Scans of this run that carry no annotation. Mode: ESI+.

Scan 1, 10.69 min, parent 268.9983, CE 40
147.2338; 1.05
120.7694; 1.12
116.3726; 1.28
106.3097; 1.07
104.9924; 100.00
102.1538; 1.11
100.1491; 1.04

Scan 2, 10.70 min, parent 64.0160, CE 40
62.5099; 83.50
60.3141; 85.06
60.1854; 100.00
58.5768; 93.90
58.2489; 95.90
57.8215; 88.87
57.7085; 98.44
57.6127; 90.14
57.1514; 99.32
55.8164; 90.23
55.4392; 84.18
54.0849; 89.45
53.3028; 86.33
50.1061; 88.77

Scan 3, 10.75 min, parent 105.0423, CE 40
89.2802; 43.51
77.7315; 38.23
74.0525; 41.55
71.4478; 42.65
64.0158; 100.00

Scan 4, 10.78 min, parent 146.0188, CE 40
140.9494; 7.28
119.6525; 7.04
118.8847; 6.60
112.1888; 7.08
105.7801; 7.39
104.9923; 100.00
91.8503; 13.85
84.7813; 7.87
76.5765; 7.23
74.8551; 6.53
58.4755; 5.57
51.1281; 5.60

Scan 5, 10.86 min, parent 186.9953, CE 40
130.9440; 3.49
104.9924; 100.00
91.0168; 3.20
78.8694; 3.12

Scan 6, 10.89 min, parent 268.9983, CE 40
193.5181; 1.24
160.4897; 1.03
124.3247; 1.23
109.8859; 1.02
106.3624; 1.23
104.9924; 100.00
91.8360; 1.29
67.9498; 1.11

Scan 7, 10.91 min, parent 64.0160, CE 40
57.0939; 100.00

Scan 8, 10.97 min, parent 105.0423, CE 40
92.3975; 68.02
81.4528; 73.39
79.8233; 62.50
75.5778; 68.85
75.4496; 71.09
67.8515; 65.77
65.9275; 67.33
64.0158; 100.00
51.3327; 69.34

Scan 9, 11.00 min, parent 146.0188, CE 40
141.5055; 7.29
104.9923; 100.00
78.8648; 7.60
75.6842; 6.98
70.0631; 7.05
64.8147; 7.73
63.7853; 6.34
59.5637; 7.13

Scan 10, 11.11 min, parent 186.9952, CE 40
104.9924; 100.00
103.6520; 3.42
78.3295; 3.58
76.7477; 3.07
64.2389; 3.34
63.2356; 3.09
55.6249; 2.93

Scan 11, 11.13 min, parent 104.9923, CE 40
88.4676; 55.37
64.0159; 100.00
56.1003; 52.20
54.2236; 47.73

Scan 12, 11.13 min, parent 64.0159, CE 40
56.5238; 100.00
56.0427; 97.79
55.0734; 96.26
54.5746; 93.94
52.5628; 98.87

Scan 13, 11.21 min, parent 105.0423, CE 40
94.5548; 99.90
91.8532; 100.00
69.4444; 83.20
63.9614; 81.84
57.4833; 84.67
51.5653; 80.18

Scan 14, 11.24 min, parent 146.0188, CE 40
112.1614; 7.81
104.9924; 100.00
73.8746; 6.14
65.1370; 6.38
61.3316; 6.05
50.2593; 6.50

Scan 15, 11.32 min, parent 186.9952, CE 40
164.2080; 3.87
129.8368; 3.63
106.1753; 3.85
105.7688; 3.73
104.9923; 100.00
67.1295; 3.29
55.3471; 3.52
54.7508; 3.02
50.0906; 3.58

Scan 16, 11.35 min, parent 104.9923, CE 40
78.6199; 93.80
74.7794; 87.89
64.0159; 100.00
62.7768; 87.45
54.7937; 78.37
53.4958; 90.77

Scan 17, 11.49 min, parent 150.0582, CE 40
143.0553; 42.14
132.1016; 50.99
120.0030; 73.95
104.0529; 90.92
92.9178; 42.79
70.0655; 34.14
62.9819; 62.15
56.0497; 100.00

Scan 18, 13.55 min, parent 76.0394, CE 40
62.4607; 12.93
61.0976; 11.71
58.0655; 100.00

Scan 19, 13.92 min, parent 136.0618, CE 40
136.0618; 100.00
91.0541; 4.63

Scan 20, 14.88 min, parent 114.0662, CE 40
114.0663; 100.00
86.0713; 16.17

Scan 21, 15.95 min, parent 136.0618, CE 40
136.0618; 100.00
91.0543; 3.34

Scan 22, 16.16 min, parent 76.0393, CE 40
58.0654; 100.00
57.7109; 15.72
51.1935; 16.14

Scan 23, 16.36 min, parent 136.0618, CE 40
136.0619; 100.00
91.0541; 5.94

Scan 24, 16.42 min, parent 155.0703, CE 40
130.0266; 25.54
127.0755; 100.00
86.0966; 42.68
86.0420; 25.68
85.0872; 26.22
59.0605; 35.35
55.0546; 66.89

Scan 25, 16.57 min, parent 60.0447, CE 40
51.6647; 100.00

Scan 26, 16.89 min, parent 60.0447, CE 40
51.5052; 100.00

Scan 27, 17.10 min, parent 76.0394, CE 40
70.8088; 15.05
59.7728; 15.73
58.0654; 100.00

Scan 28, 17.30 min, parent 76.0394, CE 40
74.1075; 16.10
72.1848; 15.48
66.7312; 15.92
63.3058; 14.29
58.0654; 100.00
57.6630; 15.19

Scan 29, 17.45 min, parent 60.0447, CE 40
51.2163; 100.00

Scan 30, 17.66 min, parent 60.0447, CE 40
60.0672; 100.00

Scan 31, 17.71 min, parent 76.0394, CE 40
73.6271; 12.55
66.7689; 13.33
66.0153; 12.37
64.4386; 12.30
58.0654; 100.00
55.2253; 14.27
54.7009; 12.15

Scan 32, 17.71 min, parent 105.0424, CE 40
103.3416; 33.67
83.2755; 38.31
64.0160; 100.00
63.1222; 32.23
62.0601; 47.51
51.4562; 28.17

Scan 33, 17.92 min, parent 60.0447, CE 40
54.5584; 100.00

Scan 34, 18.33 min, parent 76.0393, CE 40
58.0655; 100.00
55.8095; 13.40

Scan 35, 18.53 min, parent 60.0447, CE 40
59.8744; 100.00

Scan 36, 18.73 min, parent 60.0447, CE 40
60.0319; 100.00

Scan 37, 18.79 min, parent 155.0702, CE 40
127.0758; 100.00
114.0918; 40.65
109.0385; 28.25
86.0967; 32.93
83.0855; 63.43
73.0762; 32.62
59.0607; 41.31
55.0546; 61.08

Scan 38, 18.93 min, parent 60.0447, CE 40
57.1677; 100.00

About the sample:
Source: Mus musculus
Instrument: Thermo Q Exactive Plus Orbitrap
Preparation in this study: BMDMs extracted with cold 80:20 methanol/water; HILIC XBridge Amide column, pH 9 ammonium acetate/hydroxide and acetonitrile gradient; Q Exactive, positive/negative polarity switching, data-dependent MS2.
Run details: material: bone marrow-derived macrophages; genotype: ApoE knockout; treatment: untreated; chromatography: HILIC; XBridge Amide (100 x 4.6mm, 3.5um)
Data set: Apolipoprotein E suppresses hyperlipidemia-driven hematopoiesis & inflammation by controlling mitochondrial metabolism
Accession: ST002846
